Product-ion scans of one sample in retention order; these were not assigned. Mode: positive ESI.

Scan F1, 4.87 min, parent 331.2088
97.1026	22
107.0833	21
149.0599	100
150.0727	25
171.0978	23
177.1318	24
189.1120	46
295.1953	28
312.1895	22
313.1934	31

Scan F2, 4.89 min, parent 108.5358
86.7624	43
87.0033	79
97.5321	68
98.0176	45
98.5113	100
98.5300	53

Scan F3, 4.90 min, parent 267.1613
115.0743	72
127.8718	20
143.0389	8
177.0710	25
204.0771	58
206.0756	49
207.1357	77
223.1238	100
254.0171	70

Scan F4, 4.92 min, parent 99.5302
79.0182	56
88.0057	41
88.0232	100
97.0263	56

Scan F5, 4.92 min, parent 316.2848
95.0877	54
109.0935	42
112.0745	38
117.0682	42
149.0624	34
165.0198	39
248.2302	47
263.2464	58
280.2691	100
283.1951	35

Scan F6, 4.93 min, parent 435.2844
139.0490	49
189.1093	46
209.1605	59
303.1969	58
317.2008	44
334.1284	48
350.2040	47
377.2346	72
433.2435	80
435.2874	100

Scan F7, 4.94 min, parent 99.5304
79.0164	43
88.0224	100
88.0840	14
98.0294	47

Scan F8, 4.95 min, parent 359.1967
108.9668	29
116.0016	34
159.0831	34
163.0738	100
185.0551	32
254.2525	32
255.2478	45
280.2587	30
331.2348	31
340.2315	31

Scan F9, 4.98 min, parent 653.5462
126.9697	18
211.1661	14
280.2519	24
338.1104	15
338.2680	100
339.2682	20
340.2659	16
619.3079	14
635.4953	17
651.3666	16

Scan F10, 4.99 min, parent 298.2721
113.0932	53
123.1240	51
135.1179	46
181.1119	45
239.1657	43
261.2182	38
262.2698	39
279.1748	55
280.2656	100
298.2695	75

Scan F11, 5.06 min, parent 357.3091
90.9749	21
113.0720	29
115.1083	22
163.0747	22
175.1082	21
254.2457	100
255.1554	22
255.2522	50
322.1693	22
355.2483	21

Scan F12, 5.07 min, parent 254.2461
107.9688	52
126.0595	28
139.1239	63
191.1099	37
197.0724	28
209.1171	33
227.1268	69
235.1246	25
236.8960	43
239.1409	100

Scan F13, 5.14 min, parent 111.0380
87.0033	100
96.0117	69
97.0301	74
99.0121	35
109.0166	67

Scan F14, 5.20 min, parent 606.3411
151.0851	61
155.9098	68
227.1265	100
325.6685	62
384.2006	58
397.2182	89
553.2950	70
571.3141	76
604.3877	67
606.3459	68

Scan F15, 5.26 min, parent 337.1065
111.0749	34
135.1110	43
136.0539	27
176.1410	39
208.7638	21
301.2476	31
318.3062	30
328.3936	32
335.2069	26
337.1031	100

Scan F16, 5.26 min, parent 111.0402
77.9965	42
79.0181	56
87.0033	97
88.0234	100
99.0121	82
106.0134	73

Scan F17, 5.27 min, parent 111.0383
90.5232	62
97.0258	53
98.5113	100
99.5131	68
99.5299	53
108.5397	49
109.0187	67

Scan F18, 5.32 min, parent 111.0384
88.0225	60
91.0263	45
96.0088	63
99.0110	100

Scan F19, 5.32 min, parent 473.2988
97.0302	25
141.0511	26
206.0450	31
211.1375	20
211.1982	32
268.2626	33
280.1957	25
335.3120	21
470.2856	23
473.2993	100

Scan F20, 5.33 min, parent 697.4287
159.0833	44
164.1019	45
215.1455	47
245.0833	59
251.1265	53
384.2361	50
393.1720	47
510.3204	51
634.1539	54
697.4279	100

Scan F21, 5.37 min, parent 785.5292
268.2635	100
269.2670	19
270.2692	3
371.3274	56
371.3903	3
372.3299	16
373.3310	3
394.3139	3
437.1935	51
438.1950	15

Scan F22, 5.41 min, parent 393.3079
156.0760	11
177.1580	7
207.0781	7
207.1610	7
268.2627	11
290.2482	19
335.3017	17
336.2966	10
391.2144	7
393.3079	100

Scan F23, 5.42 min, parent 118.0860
118.0858	100

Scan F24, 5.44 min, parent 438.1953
118.0812	55
119.0900	70
127.0839	100
185.1606	62
201.9215	70
224.1661	57
285.1183	71
402.2697	59
417.3359	71
436.2868	62

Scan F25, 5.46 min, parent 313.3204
106.0257	15
114.0933	13
149.0554	23
149.1342	15
176.8938	16
268.2630	60
269.2714	34
277.2119	16
279.2225	19
313.3169	100

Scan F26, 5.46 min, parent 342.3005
75.0714	26
129.0728	31
163.0720	26
244.0478	26
253.2149	99
254.2230	24
269.1394	27
277.2252	30
331.1444	29
342.3001	100

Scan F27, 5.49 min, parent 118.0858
110.1258	10
118.0849	100

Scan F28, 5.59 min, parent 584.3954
81.0669	11
101.0619	12
111.1188	14
137.0984	12
185.1227	14
268.1291	12
270.8475	10
284.1891	100
286.1833	11
289.1436	17

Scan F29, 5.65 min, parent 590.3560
190.9540	15
289.1422	100
292.1329	17
322.3338	17
435.2551	15
446.2645	15
537.3436	19
555.3671	20
571.3478	16
588.3745	18

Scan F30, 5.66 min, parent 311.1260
125.0948	32
128.0202	27
133.1059	30
149.0565	29
179.1456	28
217.0770	26
260.1719	31
267.1635	28
309.2042	26
311.1289	100

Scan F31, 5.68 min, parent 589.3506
173.1016	47
285.1820	33
289.1440	100
322.2621	46
333.1731	38
334.1535	40
359.0042	37
445.2275	41
470.1987	37
545.0616	35

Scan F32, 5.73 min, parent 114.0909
97.0636	34
114.0921	100

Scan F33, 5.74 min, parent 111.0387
96.0067	100
97.0047	80
99.0141	80
100.0334	85
102.0346	79

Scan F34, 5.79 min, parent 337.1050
139.1497	75
167.1357	62
199.1487	62
210.0208	72
220.9306	65
237.1470	72
281.2111	74
283.1680	88
300.2580	58
335.2373	100

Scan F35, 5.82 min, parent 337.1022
133.0645	17
163.1480	18
189.1228	21
218.8760	21
223.0157	28
225.9136	19
271.1028	27
290.1755	19
291.1924	21
337.1023	100

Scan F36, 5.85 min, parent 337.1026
80.9471	31
172.9683	49
215.1160	34
232.0804	50
267.8234	51
274.1620	28
319.2361	36
321.2424	45
326.1351	38
337.1058	100

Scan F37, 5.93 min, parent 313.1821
85.0984	34
91.0508	57
99.0951	38
149.0654	63
259.1978	44
279.2311	52
295.2191	37
296.2978	100
297.2981	47
313.1851	33

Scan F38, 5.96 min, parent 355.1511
95.0894	35
114.0931	34
136.9261	35
142.9376	33
172.9446	30
203.1180	30
255.2288	32
273.8426	34
331.1999	48
355.1524	100

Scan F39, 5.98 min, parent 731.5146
318.2919	21
351.1862	17
385.2726	19
421.3356	100
421.3846	18
422.3436	38
428.1010	23
696.4501	17
727.4408	19
729.4073	18

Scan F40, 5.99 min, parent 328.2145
85.0966	47
155.1092	68
169.1956	45
175.1084	47
209.1662	42
231.2308	100
232.2356	46
235.1738	43
248.2661	67
309.2113	58

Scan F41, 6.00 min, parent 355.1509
91.0509	80
102.0898	84
152.0764	95
163.0695	82
172.9371	90
213.1816	100
255.2225	87
263.2367	84
339.2423	90
353.2919	97

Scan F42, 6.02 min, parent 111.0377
79.0129	100
93.0689	53
100.0334	82

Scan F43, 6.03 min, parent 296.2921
115.9161	44
149.1319	44
177.1689	40
180.8446	72
184.0722	43
259.2237	37
277.2121	36
278.2236	49
285.1555	48
296.2946	100

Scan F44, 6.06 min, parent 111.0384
88.0300	77
91.0244	68
97.0286	100
99.0141	90
100.0096	19

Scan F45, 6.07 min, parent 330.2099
95.0838	47
128.1531	47
133.0968	50
149.0578	100
150.0631	50
165.0326	46
179.1378	52
195.0853	37
311.1966	42
320.2637	73

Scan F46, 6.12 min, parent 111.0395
78.8097	30
79.1684	28
79.2073	16
81.5222	58
88.0597	42
98.5093	50
99.0129	51
99.5091	58
99.5258	92
108.5166	100

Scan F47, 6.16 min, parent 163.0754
84.9592	21
105.0349	40
143.9940	15
145.1054	18
163.0732	100

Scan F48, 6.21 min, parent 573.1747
119.0815	19
162.1012	23
164.0993	25
167.1128	22
245.1393	20
395.1610	20
505.1645	23
555.3347	19
571.3682	21
573.1729	100

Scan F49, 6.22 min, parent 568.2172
149.0598	100
193.0868	64
287.2912	43
336.3524	43
341.0973	45
369.2045	37
459.3482	38
537.1873	37
555.3159	41
566.2929	41

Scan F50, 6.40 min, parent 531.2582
193.1216	15
255.0796	18
283.1784	26
301.2667	15
331.2242	15
393.3098	17
427.3165	26
451.3618	53
523.8450	18
531.2563	100

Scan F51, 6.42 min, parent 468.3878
89.0616	85
133.0849	44
134.0869	39
179.1110	42
213.1641	47
243.1077	41
365.2044	37
385.2757	39
386.3383	43
451.3578	100

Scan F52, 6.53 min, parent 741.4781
89.0571	12
133.0872	20
177.1086	27
257.2453	14
258.2466	15
627.4659	19
644.4938	100
645.4977	66
646.4979	14
649.4525	20

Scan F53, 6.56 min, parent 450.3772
121.0661	22
145.1215	100
149.0589	23
346.3121	31
346.3426	21
391.2686	22
391.3681	24
433.3592	46
450.3729	22
450.3824	26

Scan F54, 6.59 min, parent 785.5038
126.0510	37
146.0937	35
177.1162	56
177.1374	41
407.2820	34
449.3685	33
469.2648	34
688.5199	100
689.5184	60
693.4836	43

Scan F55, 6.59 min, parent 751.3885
253.2196	34
309.1382	30
369.2239	31
377.2158	27
391.3611	28
413.1912	40
451.2934	28
494.3219	29
671.4952	37
751.3878	100

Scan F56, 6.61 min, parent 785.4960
131.0634	42
163.1051	39
269.1754	47
391.3607	51
413.2043	40
416.1635	41
449.3706	80
453.3520	42
688.5183	100
689.5100	44

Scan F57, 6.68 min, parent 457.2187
95.0936	51
105.0741	43
127.1492	39
163.0773	36
195.1212	34
197.1930	32
377.2196	44
377.3260	59
433.1997	45
457.2208	100

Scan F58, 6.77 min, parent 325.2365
137.0918	46
141.0205	78
171.0029	55
175.2191	63
195.1410	100
220.0367	18
257.1350	95
281.2451	61
299.0370	74

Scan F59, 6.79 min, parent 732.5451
89.0579	16
133.0865	29
301.2132	16
333.2387	16
361.2038	15
437.3188	15
444.3558	17
605.3235	17
715.5153	19
732.5375	100

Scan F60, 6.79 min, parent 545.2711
147.1116	9
175.1294	9
191.0991	11
283.1716	9
382.9510	8
439.2457	8
511.3535	10
528.1943	8
543.3880	8
545.2720	100

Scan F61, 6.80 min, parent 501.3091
147.1189	32
199.1264	38
239.1502	29
241.1613	30
289.2824	29
421.3485	100
422.3608	42
424.3259	29
443.1707	30
446.2435	33

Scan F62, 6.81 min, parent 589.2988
95.0897	6
163.1534	7
220.1369	6
308.2614	7
383.1692	6
390.2252	6
453.1659	7
469.3512	8
529.4382	6
589.2964	100

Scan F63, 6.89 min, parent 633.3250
147.1140	10
166.0941	12
239.0824	10
283.2573	10
315.2882	11
352.2604	11
385.9132	10
513.3728	13
553.4266	24
633.3224	100

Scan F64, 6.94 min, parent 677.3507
137.0986	11
155.1192	12
221.1378	10
254.1345	12
344.2920	11
351.2469	26
352.2633	11
411.2227	10
557.3923	12
677.3524	100

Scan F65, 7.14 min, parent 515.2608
191.1818	8
194.0788	6
217.1065	6
239.1496	11
283.2622	6
293.7425	7
347.2493	6
368.2923	6
436.3699	8
515.2635	100

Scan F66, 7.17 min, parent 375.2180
134.0893	34
139.0771	33
177.1106	25
196.1333	25
198.0087	24
246.2391	31
288.0665	29
295.1340	31
295.2594	100
341.1929	29

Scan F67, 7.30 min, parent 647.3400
232.1320	4
238.8708	4
289.0762	4
387.2070	4
439.3379	4
478.4075	5
527.3870	28
528.3975	9
567.4493	5
647.3406	100

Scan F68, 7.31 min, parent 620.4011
90.0690	17
111.1127	19
133.0842	23
196.9834	15
523.4144	17
523.6128	18
540.4464	100
541.4555	41
541.5036	21
542.4572	19

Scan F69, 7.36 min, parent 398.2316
107.0683	62
149.0247	27
149.0443	27
150.0236	24
187.0296	16
240.0998	21
311.2943	100
312.2991	25
317.3048	34
398.2321	94

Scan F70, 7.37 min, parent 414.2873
107.0695	100
108.0732	37
129.1066	23
187.0255	54
189.0216	27
205.0368	32
317.3020	76
318.3112	59
363.3527	24
397.2546	24

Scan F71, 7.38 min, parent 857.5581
86.1192	25
155.0966	31
296.3098	27
441.1514	36
441.2251	95
442.2293	100
443.2241	29
760.5773	67
761.5795	33
839.5181	25

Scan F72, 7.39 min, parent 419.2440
104.0677	12
184.8902	13
199.1515	14
212.2392	12
231.1613	14
292.0852	17
339.2903	100
340.2847	21
361.7516	14
372.7542	14

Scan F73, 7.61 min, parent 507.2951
107.0949	5
173.0286	5
329.2481	4
379.3302	4
405.3544	7
427.3411	100
428.3432	23
429.3532	9
449.3408	6
460.1835	5

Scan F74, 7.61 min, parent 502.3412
195.1244	23
349.2325	7
405.3581	100
405.4318	8
406.3571	27
407.3551	10
421.8726	8
422.3827	16
424.3951	14
441.3188	10

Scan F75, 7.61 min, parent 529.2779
133.0883	16
141.1644	9
160.9567	10
239.1434	10
283.1482	11
325.7047	7
410.3321	8
449.3848	20
450.3867	11
529.2755	100

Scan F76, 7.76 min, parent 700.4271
89.0644	9
165.0811	8
393.2111	8
603.4454	100
604.4461	33
604.8638	9
605.4484	11
619.4225	9
620.4141	10
700.4257	10

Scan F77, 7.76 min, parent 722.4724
133.0849	89
177.1077	40
221.1450	40
585.4512	35
626.4993	42
642.4453	34
642.5139	100
643.5129	57
644.5104	60
720.5068	35

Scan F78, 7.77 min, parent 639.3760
96.0516	12
166.0993	13
177.1120	12
310.2924	13
342.6929	13
515.1141	16
528.1855	11
559.4171	100
560.4222	45
561.4149	20

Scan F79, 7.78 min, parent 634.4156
85.1021	22
151.1048	22
175.1058	22
441.3593	23
462.7159	26
537.4375	35
554.4677	100
555.4673	31
556.4783	22
631.4456	31

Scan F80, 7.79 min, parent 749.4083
174.1444	7
239.0830	6
331.1773	6
482.3422	6
497.3715	6
578.4359	6
629.4576	12
648.4875	8
746.2204	7
749.4079	100

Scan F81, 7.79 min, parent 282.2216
101.0601	8
123.0801	6
147.1069	7
193.0250	11
210.1207	10
224.1783	8
227.8273	10
246.2299	7
247.2448	7
282.2199	100

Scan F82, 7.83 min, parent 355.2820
85.0967	31
133.0991	25
155.1414	27
183.1322	34
188.1265	27
302.2147	33
313.2038	28
331.2010	30
339.1510	28
355.2798	100

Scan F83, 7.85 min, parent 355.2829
127.1107	42
143.0935	32
185.1526	34
199.1544	56
311.2805	34
324.7438	30
331.3016	42
339.3264	38
353.2834	30
355.2810	100

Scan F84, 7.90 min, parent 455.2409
93.0651	10
142.9463	11
151.1006	12
188.1264	12
215.1395	12
339.3156	10
390.2210	12
431.2664	10
453.3136	16
455.2411	100

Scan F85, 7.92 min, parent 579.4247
89.0564	60
133.0855	85
209.0085	73
221.1402	64
283.2625	58
283.2893	58
311.7479	66
341.7667	57
570.9058	100
571.4067	59

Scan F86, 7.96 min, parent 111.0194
98.0058	78
106.0093	97
109.0374	11
111.0183	100

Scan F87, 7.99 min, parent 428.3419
121.0921	12
153.1002	14
163.1405	14
185.1309	13
217.1414	13
260.2570	14
324.3283	19
331.3151	13
396.7905	15
428.3418	100

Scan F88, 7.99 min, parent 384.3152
80.9453	25
177.9874	14
180.0194	12
185.0362	14
219.0379	15
310.2187	12
327.2311	12
345.7280	13
359.1873	17
384.3158	100

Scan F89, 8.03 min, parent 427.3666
81.0671	57
93.0748	57
95.0838	51
109.1039	49
110.0958	80
149.1344	72
153.1275	49
187.1404	55
420.4001	55
427.3656	100

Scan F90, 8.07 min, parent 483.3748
107.0910	29
133.0855	34
183.0356	28
265.1565	25
385.6719	30
421.2651	23
436.3689	23
481.3677	100
481.4688	32
483.3767	82

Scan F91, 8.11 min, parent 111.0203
88.0020	100
88.0188	83
97.0126	86
103.1229	92
109.0271	31

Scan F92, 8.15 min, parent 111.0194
88.0039	29
99.5132	100
100.5092	61
108.5148	50
109.5134	50

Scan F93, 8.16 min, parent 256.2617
97.0968	25
160.0777	7
167.1694	24
191.0223	23
218.2737	3
233.8982	23
248.9512	21
256.2589	100

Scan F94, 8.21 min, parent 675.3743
161.1059	17
162.9074	16
211.1379	15
273.2157	14
273.8437	15
503.1614	15
555.4282	23
608.6947	15
655.6397	17
675.3770	100

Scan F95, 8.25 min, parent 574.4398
118.0986	12
133.0850	12
199.1278	13
243.1579	16
268.8459	15
412.3761	12
489.9508	13
571.8372	17
572.4004	13
574.4388	100

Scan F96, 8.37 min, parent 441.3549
83.0824	16
123.1198	24
139.0773	20
140.1084	15
154.1188	16
161.1335	19
369.2354	16
383.2550	18
439.2989	16
441.3604	100

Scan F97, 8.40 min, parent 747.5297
81.0313	23
89.0580	25
133.0871	27
141.1645	24
155.0994	25
184.8851	23
243.1484	27
243.9488	23
273.2679	24
747.5332	100

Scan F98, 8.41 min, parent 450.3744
89.0625	53
97.1007	44
125.1351	60
184.8930	47
195.1275	43
249.9086	45
339.2020	44
405.3614	100
406.3546	42
433.3965	44

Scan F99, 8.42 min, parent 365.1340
118.9687	23
158.9679	36
179.0978	38
184.8840	32
226.9484	32
229.2486	22
360.9620	4
363.2339	48
365.1308	100

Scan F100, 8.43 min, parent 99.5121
99.5107	100

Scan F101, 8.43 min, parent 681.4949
117.0962	61
133.0846	93
177.1068	94
263.0754	64
546.8411	91
549.3356	68
672.9794	100
673.4696	86
673.8996	68
681.4959	70

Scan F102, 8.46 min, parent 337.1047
109.0996	36
137.8747	3
151.0924	30
158.0717	20
244.8434	18
293.2768	13
319.2787	25
320.1815	28
337.1024	100

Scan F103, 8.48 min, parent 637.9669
133.0854	52
178.1148	35
283.2601	44
309.2764	31
329.2427	32
330.2371	33
628.9510	100
629.4683	34
631.4471	32
637.9702	39

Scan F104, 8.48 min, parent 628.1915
223.0636	55
299.0617	42
299.0850	46
355.0710	49
355.0834	49
357.0749	51
359.0327	52
371.1036	100
373.0952	43
626.4910	50

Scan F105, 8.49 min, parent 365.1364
125.9704	39
158.9654	41
201.1597	33
224.0145	41
224.8692	38
310.1347	37
325.7835	44
347.2860	40
349.2856	49
365.1337	100

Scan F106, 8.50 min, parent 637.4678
102.0678	42
133.0890	47
281.2383	46
283.2595	100
284.2581	58
309.2755	60
329.2532	48
377.7950	47
630.4834	42
637.4757	80

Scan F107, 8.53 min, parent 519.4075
101.0941	25
115.1119	44
117.0884	37
171.1366	47
173.1528	100
231.1957	29
233.2269	25
249.2189	32
290.2573	27
511.8801	25

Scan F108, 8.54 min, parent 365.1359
140.9851	29
161.0804	39
164.9204	30
218.8705	32
227.9624	37
233.2118	34
347.3160	33
349.2228	29
363.2927	30
365.1359	100

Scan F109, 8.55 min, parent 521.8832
101.0921	25
115.1114	61
173.1521	100
174.1602	29
185.1230	24
214.1523	28
234.2329	25
381.3169	27
487.3235	26
520.3817	31

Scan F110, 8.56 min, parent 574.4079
87.0446	51
89.0594	65
133.0837	49
188.1129	52
221.1379	74
320.1820	49
562.9106	100
563.4347	64
565.8870	60
574.4051	100

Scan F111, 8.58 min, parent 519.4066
115.1119	51
117.0908	31
139.1148	29
173.1521	100
185.1285	32
199.1210	30
204.1540	35
214.1524	29
243.1825	32
357.2895	31

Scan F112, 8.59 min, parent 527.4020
89.0566	88
102.0678	53
243.1526	33
254.1694	29
327.2099	34
392.7429	49
518.8779	100
521.3492	65
521.3735	40
525.8674	38

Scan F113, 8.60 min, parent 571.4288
89.0607	100
101.0601	58
133.0886	48
179.1059	49
251.1328	50
345.1631	53
371.2280	58
425.7361	50
537.4962	56
565.3911	52

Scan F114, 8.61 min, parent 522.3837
103.0745	77
110.9640	77
115.0723	66
116.1174	100
127.1402	71
165.0582	67
185.1392	90
187.9902	69
243.1855	80
479.3998	78

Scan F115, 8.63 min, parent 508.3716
83.0860	40
85.1064	45
118.0598	36
177.1120	62
189.1422	35
297.2417	39
323.2448	37
373.2185	51
499.3537	100
508.3769	38

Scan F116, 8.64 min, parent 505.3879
101.0722	51
102.0659	59
109.0999	47
111.0689	51
209.1523	49
221.1352	58
362.2219	100
371.2323	52
466.2684	54
498.3745	51

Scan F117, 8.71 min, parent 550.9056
115.1115	51
173.1522	100
176.1360	31
214.1552	52
231.1948	25
289.2397	38
539.9091	23
540.4775	23
548.4669	34
549.4054	24

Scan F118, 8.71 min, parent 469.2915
124.1166	35
134.0871	36
209.0773	35
257.0648	38
284.8167	44
402.7968	35
421.3463	33
447.7990	40
467.4124	35
469.2973	100

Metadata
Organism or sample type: Homo sapiens
Mass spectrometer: maXis
Clinical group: healthy
Time: week 9
Material: skin swab, Arm
Method: C18 positive ESI, maXis Q-TOF
Treatment: personal products resumed
Project: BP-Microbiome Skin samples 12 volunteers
